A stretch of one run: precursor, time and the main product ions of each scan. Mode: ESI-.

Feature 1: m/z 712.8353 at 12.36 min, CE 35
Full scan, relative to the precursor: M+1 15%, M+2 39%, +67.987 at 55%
304.915:100%, 174.956:95%, 440.888:37%, 372.902:34%, 255.960:22%, 467.246:21%, 627.551:21%, 246.882:20%, 295.287:19%, 151.972:19%

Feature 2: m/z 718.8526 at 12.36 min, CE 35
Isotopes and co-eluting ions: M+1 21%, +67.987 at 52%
174.956:100%, 242.944:50%, 672.356:23%, 378.918:23%, 310.930:17%, 351.026:16%, 570.690:16%, 240.017:15%, 582.778:15%, 262.327:14%

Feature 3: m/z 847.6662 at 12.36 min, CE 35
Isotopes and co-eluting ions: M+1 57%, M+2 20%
627.517:100%, 669.566:95%, 801.661:67%, 522.878:23%, 741.597:23%, 624.160:22%, 722.158:22%, 248.211:20%, 158.130:16%, 122.151:14%

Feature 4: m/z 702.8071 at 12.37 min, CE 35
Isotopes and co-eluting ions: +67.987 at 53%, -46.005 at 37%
304.914:100%, 164.927:58%, 294.885:53%, 430.860:42%, 633.642:30%, 443.704:29%, 236.740:28%, 309.255:24%

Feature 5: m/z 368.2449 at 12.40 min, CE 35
324.091:100%, 296.096:52%, 224.076:46%, 80.905:30%, 196.192:25%, 146.062:25%, 203.758:23%

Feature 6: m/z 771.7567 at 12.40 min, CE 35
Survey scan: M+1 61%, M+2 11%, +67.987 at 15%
771.756:100%, 255.231:40%, 227.200:19%, 351.796:8%, 481.009:8%, 301.120:8%, 199.170:8%, 364.785:8%, 372.068:8%, 186.990:7%

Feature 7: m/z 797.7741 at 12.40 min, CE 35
797.772:100%, 227.199:27%, 619.404:26%, 751.506:25%, 635.235:21%, 215.137:20%, 715.522:19%, 270.925:18%, 187.982:18%, 207.839:18%

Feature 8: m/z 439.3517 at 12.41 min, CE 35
166.923:100%, 174.954:57%, 167.194:38%, 72.906:37%, 275.285:35%, 223.976:35%, 121.849:33%, 182.859:30%

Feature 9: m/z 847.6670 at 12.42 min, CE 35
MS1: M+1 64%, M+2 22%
669.565:100%, 801.662:68%, 627.518:58%, 474.745:19%, 259.774:18%, 137.995:15%, 184.809:15%, 141.127:13%

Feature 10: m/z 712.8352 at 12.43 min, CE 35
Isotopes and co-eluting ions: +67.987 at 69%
304.914:100%, 174.957:59%, 440.889:27%, 319.725:26%, 372.900:25%, 110.893:21%, 317.252:21%, 293.050:20%, 293.070:18%, 116.849:18%

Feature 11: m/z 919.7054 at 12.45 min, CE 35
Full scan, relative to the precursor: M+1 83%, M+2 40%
742.606:100%, 874.703:39%, 741.604:18%

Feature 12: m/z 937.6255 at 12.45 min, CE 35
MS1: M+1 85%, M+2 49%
892.623:100%, 760.526:11%, 876.587:10%, 773.386:10%, 802.266:9%, 555.611:9%, 737.107:9%, 629.149:9%, 255.713:8%, 233.019:7%

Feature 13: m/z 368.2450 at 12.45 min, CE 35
324.091:100%, 224.076:67%, 296.097:36%, 199.045:31%, 280.839:28%, 146.042:24%, 242.847:23%, 162.149:23%, 133.045:23%, 158.983:21%

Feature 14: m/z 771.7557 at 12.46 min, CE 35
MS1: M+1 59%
771.756:100%, 227.200:40%, 527.088:23%, 336.730:20%, 448.230:20%, 442.851:19%, 298.082:18%, 132.935:16%, 108.092:13%

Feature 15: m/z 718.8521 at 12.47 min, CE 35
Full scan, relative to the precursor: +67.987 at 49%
174.956:100%, 242.943:66%, 672.360:39%, 310.931:39%, 378.920:37%, 421.749:33%, 604.813:31%, 153.029:30%, 572.337:28%, 263.273:27%

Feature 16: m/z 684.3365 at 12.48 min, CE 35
638.417:100%, 112.985:85%, 506.321:71%, 586.035:49%, 420.844:43%, 538.893:41%, 242.794:40%, 125.159:40%, 87.054:39%

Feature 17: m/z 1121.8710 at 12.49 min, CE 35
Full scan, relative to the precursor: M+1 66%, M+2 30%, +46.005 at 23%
1053.881:100%, 943.786:88%, 1075.863:21%, 1057.870:21%, 1011.869:17%, 802.792:15%, 263.239:14%, 594.338:14%, 221.816:14%, 167.954:11%

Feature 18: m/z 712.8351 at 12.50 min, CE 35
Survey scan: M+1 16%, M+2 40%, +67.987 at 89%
304.915:100%, 174.956:84%, 372.901:46%, 440.890:32%, 304.896:29%, 292.367:24%, 322.078:24%, 419.042:23%, 92.103:21%, 223.136:18%

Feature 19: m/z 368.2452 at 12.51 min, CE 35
324.092:100%, 296.096:76%, 224.076:64%, 210.050:33%, 325.088:31%, 199.044:30%, 142.105:29%

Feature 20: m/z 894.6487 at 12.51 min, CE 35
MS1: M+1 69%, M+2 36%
500.153:100%, 395.445:99%, 456.254:98%, 328.333:86%, 174.062:79%, 259.721:79%, 313.954:79%, 243.878:78%, 170.961:75%, 170.805:71%

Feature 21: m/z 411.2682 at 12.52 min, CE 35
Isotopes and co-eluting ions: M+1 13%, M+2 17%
78.918:100%, 357.042:54%, 144.928:49%, 94.904:48%, 248.849:47%, 95.889:47%, 114.029:46%, 162.954:43%

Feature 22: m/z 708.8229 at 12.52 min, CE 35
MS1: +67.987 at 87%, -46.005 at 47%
164.927:100%, 174.956:83%, 92.031:40%, 250.249:38%, 333.249:36%, 360.191:35%, 551.579:35%, 436.369:35%, 546.648:34%, 416.252:34%

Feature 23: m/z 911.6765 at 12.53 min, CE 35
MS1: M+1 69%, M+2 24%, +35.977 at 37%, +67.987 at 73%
839.800:100%, 364.068:83%, 237.916:76%, 114.064:69%, 117.032:57%, 115.086:51%

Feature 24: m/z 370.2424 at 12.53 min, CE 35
112.985:100%, 68.995:82%, 294.138:56%, 66.943:55%, 354.777:49%, 313.205:49%, 99.065:48%

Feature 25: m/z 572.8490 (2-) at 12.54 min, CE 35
173.409:100%, 174.955:48%, 164.926:43%, 173.399:30%, 300.900:28%, 368.887:28%, 232.913:27%, 242.942:16%, 526.333:11%, 1086.207:10%

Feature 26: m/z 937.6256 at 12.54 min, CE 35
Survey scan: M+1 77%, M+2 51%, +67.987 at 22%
892.622:100%, 760.523:21%, 773.902:11%, 682.715:11%, 890.328:11%, 391.006:11%, 174.112:10%, 304.051:10%, 163.123:9%, 208.216:9%

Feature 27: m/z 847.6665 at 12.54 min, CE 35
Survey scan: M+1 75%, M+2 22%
669.565:100%, 627.517:67%, 801.660:51%, 622.391:20%, 531.483:20%, 201.198:18%, 385.137:18%, 604.512:17%, 262.924:17%, 312.220:17%

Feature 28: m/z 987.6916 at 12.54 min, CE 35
941.780:100%, 687.485:6%, 112.985:5%, 819.576:5%

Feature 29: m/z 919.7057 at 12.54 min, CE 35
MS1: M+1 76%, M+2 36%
742.606:100%, 874.702:43%, 741.604:21%

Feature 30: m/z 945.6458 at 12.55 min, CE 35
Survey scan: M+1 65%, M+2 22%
112.985:100%, 590.630:76%, 609.342:69%, 778.312:67%, 184.784:59%, 168.004:57%, 222.832:55%, 160.182:49%

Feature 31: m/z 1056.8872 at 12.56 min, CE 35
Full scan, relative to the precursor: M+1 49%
1056.890:100%, 728.883:13%, 574.245:13%, 512.053:13%, 1019.055:13%, 310.259:13%, 601.388:13%, 793.606:13%, 441.418:12%, 349.011:11%

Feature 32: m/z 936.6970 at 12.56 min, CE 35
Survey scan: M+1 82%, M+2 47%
662.572:100%, 160.167:79%, 179.150:78%, 151.168:73%

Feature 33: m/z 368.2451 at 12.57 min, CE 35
324.092:100%, 296.096:36%, 224.076:35%, 199.045:32%, 276.782:26%, 311.250:25%, 304.750:25%, 97.125:22%

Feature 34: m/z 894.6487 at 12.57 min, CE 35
810.621:100%, 263.000:94%, 189.013:94%, 438.994:91%, 339.246:88%, 121.958:61%

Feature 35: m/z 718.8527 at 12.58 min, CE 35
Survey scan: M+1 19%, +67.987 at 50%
174.956:100%, 242.943:67%, 672.356:44%, 378.917:43%, 95.112:28%, 236.978:26%, 183.084:25%, 419.054:24%, 678.110:24%, 200.176:23%

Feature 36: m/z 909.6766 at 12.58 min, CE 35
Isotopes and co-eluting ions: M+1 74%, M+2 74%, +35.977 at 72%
626.535:100%, 246.157:95%, 407.029:87%, 763.167:86%, 228.763:83%, 177.937:78%, 167.182:68%, 95.964:48%, 101.015:45%

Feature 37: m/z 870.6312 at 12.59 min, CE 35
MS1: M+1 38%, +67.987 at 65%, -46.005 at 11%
336.066:100%, 624.050:95%, 276.221:84%, 218.076:82%, 332.850:81%, 418.422:80%, 286.985:79%, 264.019:72%, 136.113:60%, 131.050:58%

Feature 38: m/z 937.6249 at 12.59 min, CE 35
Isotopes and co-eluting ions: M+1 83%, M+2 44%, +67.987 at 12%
892.622:100%, 740.234:6%, 231.960:5%, 127.119:5%, 129.960:4%, 137.174:4%, 148.109:4%

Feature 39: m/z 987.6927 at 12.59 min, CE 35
941.779:100%, 819.576:6%

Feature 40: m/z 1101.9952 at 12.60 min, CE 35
1055.865:100%, 1101.991:13%, 255.231:7%, 1025.820:5%, 281.246:4%

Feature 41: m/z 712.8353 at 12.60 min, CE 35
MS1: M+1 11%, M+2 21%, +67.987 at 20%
304.914:100%, 174.956:47%, 440.888:28%, 372.900:28%, 365.342:17%, 249.834:15%, 165.009:14%, 385.702:13%, 164.869:12%, 249.935:12%

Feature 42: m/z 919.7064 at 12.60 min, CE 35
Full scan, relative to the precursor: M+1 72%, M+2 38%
742.606:100%, 874.702:37%, 741.603:23%

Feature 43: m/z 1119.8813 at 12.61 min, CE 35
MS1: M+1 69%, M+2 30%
941.780:100%, 1055.867:16%, 803.525:9%, 465.760:9%, 419.776:8%, 607.304:8%, 223.920:8%, 413.074:7%

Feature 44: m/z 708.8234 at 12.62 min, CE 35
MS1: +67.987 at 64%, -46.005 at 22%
164.927:100%, 174.956:81%, 232.914:53%, 368.891:48%, 595.273:38%, 136.856:37%, 661.536:35%, 162.207:32%, 176.061:31%, 176.071:31%

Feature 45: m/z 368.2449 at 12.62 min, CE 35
324.092:100%, 296.096:52%, 224.076:37%, 313.726:24%, 234.962:23%, 198.106:23%

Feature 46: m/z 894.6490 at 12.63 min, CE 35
561.961:100%, 634.504:98%, 610.223:97%, 399.421:95%, 259.125:90%, 142.002:81%, 119.982:74%, 125.828:66%, 100.997:65%, 131.945:65%

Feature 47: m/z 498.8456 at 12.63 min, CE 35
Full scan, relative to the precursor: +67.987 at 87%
294.883:100%, 174.955:67%, 164.927:66%, 304.912:58%, 158.978:43%, 260.047:28%, 140.035:27%, 198.046:27%, 277.166:26%, 268.096:25%

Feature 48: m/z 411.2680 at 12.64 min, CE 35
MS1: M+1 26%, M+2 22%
78.918:100%, 244.019:62%, 218.937:60%, 299.238:52%, 237.744:52%, 197.789:50%, 157.032:46%

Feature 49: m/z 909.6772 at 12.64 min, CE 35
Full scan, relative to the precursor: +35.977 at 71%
838.011:100%, 732.326:95%, 210.920:94%, 254.150:94%, 174.076:88%, 154.803:86%, 264.767:79%, 107.939:68%, 109.897:57%, 103.871:50%

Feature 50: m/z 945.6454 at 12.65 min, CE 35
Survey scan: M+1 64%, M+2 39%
112.985:100%, 681.949:31%, 770.638:28%, 425.838:28%, 498.385:26%, 221.103:26%, 317.744:25%, 204.040:24%, 208.951:22%

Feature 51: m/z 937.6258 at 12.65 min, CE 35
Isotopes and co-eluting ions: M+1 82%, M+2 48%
892.621:100%, 760.526:11%, 525.476:6%, 307.308:6%, 236.765:5%, 286.008:5%, 127.051:4%

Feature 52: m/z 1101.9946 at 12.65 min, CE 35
1055.866:100%, 1025.819:7%, 1101.992:5%

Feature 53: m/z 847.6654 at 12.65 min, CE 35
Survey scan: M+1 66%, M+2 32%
669.565:100%, 801.662:74%, 627.517:64%, 741.602:21%, 313.239:17%, 341.022:17%, 405.342:17%, 490.521:16%, 276.300:15%, 483.682:15%

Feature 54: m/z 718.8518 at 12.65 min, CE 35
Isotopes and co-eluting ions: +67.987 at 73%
174.956:100%, 310.931:37%, 242.943:37%, 378.919:28%, 123.131:22%, 388.308:22%, 672.364:21%, 392.682:20%, 139.022:20%, 364.079:19%

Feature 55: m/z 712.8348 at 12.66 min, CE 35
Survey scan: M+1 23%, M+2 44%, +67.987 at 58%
304.914:100%, 174.956:80%, 440.889:39%, 118.909:20%, 660.050:19%, 269.935:18%, 332.355:18%, 404.336:18%

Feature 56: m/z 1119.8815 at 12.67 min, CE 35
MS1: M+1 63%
941.779:100%, 845.994:9%, 495.574:8%, 631.218:8%, 512.555:8%, 1050.104:8%, 903.832:8%, 872.738:7%, 167.142:6%, 109.991:5%

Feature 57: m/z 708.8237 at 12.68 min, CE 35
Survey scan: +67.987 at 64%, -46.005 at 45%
242.943:100%, 164.927:97%, 300.902:65%, 310.930:62%, 232.914:60%, 368.890:50%, 231.015:47%, 224.107:46%, 273.200:43%, 174.956:41%

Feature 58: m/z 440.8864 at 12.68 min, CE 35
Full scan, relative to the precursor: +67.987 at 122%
174.955:100%, 304.912:91%, 146.960:27%, 209.066:5%, 115.897:4%, 165.211:4%, 358.091:4%, 127.860:4%, 412.808:4%, 323.389:4%

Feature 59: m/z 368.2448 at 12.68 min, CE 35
296.096:100%, 324.092:89%, 224.076:75%, 155.048:48%, 257.037:44%, 237.731:39%, 189.801:38%, 245.028:38%, 165.911:38%, 242.095:37%

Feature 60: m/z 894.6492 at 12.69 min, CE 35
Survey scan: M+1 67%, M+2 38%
692.278:100%, 266.811:92%, 668.928:92%, 549.695:88%, 737.528:79%, 397.767:77%, 203.231:73%, 375.740:71%, 194.831:67%, 195.193:66%

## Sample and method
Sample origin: Homo sapiens
Instrument: Obitrap ID-X Tribrid
Study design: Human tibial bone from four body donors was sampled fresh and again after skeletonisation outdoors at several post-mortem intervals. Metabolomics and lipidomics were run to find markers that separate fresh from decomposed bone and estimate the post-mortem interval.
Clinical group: deceased body donor
Method: HILIC, negative ESI, metabolomics
Time: 834 days post-mortem
Decomposition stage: Skeletonised
Material: tibial bone
Data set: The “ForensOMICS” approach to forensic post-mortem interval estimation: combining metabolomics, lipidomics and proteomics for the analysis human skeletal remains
